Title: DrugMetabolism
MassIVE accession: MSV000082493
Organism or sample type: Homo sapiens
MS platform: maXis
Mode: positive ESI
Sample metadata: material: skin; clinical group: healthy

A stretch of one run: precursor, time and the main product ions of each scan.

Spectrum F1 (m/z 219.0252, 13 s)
# M/Z | intensity
136.022 | 4
155.021 | 7
161.026 | 10
162.000 | 5
168.000 | 5
177.007 | 5
182.033 | 6
190.020 | 4
191.037 | 21
200.043 | 46
208.042 | 10
209.049 | 22
210.054 | 4
219.025 | 100

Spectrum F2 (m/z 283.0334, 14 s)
# M/Z | intensity
145.046 | 5
161.028 | 5
162.043 | 8
173.027 | 8
174.040 | 6
182.033 | 6
183.049 | 47
184.052 | 5
191.038 | 7
192.053 | 100
193.055 | 19
200.042 | 18
201.059 | 6
203.039 | 7

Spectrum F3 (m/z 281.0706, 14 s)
# M/Z | intensity
85.023 | 5
145.048 | 6
162.041 | 5
174.044 | 6
183.049 | 38
191.037 | 21
192.054 | 100
193.054 | 9
200.042 | 32
201.058 | 5
209.047 | 7
244.117 | 8
262.129 | 22
272.066 | 7

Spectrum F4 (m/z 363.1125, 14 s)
# M/Z | intensity
85.022 | 10
127.035 | 10
182.081 | 11
183.050 | 20
185.041 | 47
192.056 | 21
200.044 | 39
203.050 | 100
263.061 | 13
264.077 | 19
272.067 | 13
273.081 | 32
274.083 | 14
281.070 | 15

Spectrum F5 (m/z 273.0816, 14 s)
# M/Z | intensity
85.023 | 55
113.067 | 56
127.037 | 28
145.047 | 25
153.030 | 26
155.019 | 29
173.028 | 37
183.049 | 49
185.034 | 38
192.053 | 100
193.053 | 25
200.043 | 48
203.036 | 53
263.061 | 47

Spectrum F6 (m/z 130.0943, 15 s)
# M/Z | intensity
84.039 | 47
84.074 | 5
112.083 | 85
128.017 | 5
130.094 | 100

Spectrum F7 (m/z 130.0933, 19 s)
# M/Z | intensity
84.038 | 19
84.073 | 3
112.083 | 70
113.083 | 4
130.094 | 100

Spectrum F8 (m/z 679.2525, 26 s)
# M/Z | intensity
131.030 | 6
318.009 | 5
321.215 | 7
337.103 | 57
338.112 | 5
348.002 | 4
351.920 | 5
365.137 | 100
366.138 | 40
367.134 | 7
419.110 | 4
469.055 | 4
536.078 | 5
645.687 | 4

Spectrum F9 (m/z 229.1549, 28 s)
# M/Z | intensity
125.092 | 5
127.075 | 6
149.058 | 15
167.059 | 5
168.956 | 5
171.041 | 9
178.048 | 5
181.937 | 11
184.057 | 17
188.988 | 5
190.964 | 5
202.945 | 6
212.096 | 5
229.153 | 100

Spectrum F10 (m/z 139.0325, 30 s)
# M/Z | intensity
97.062 | 9
116.006 | 5
139.033 | 100

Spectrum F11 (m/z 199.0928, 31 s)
# M/Z | intensity
97.019 | 8
123.078 | 7
126.051 | 8
137.021 | 8
138.049 | 8
140.035 | 12
153.082 | 8
154.934 | 9
167.034 | 9
173.011 | 13
181.029 | 7
191.017 | 15
192.096 | 8
199.092 | 100

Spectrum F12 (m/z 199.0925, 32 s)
# M/Z | intensity
93.057 | 6
124.036 | 6
140.040 | 6
146.958 | 16
151.034 | 9
152.949 | 8
153.964 | 6
164.033 | 7
165.974 | 6
177.035 | 6
181.085 | 6
185.062 | 10
191.028 | 14
199.093 | 100
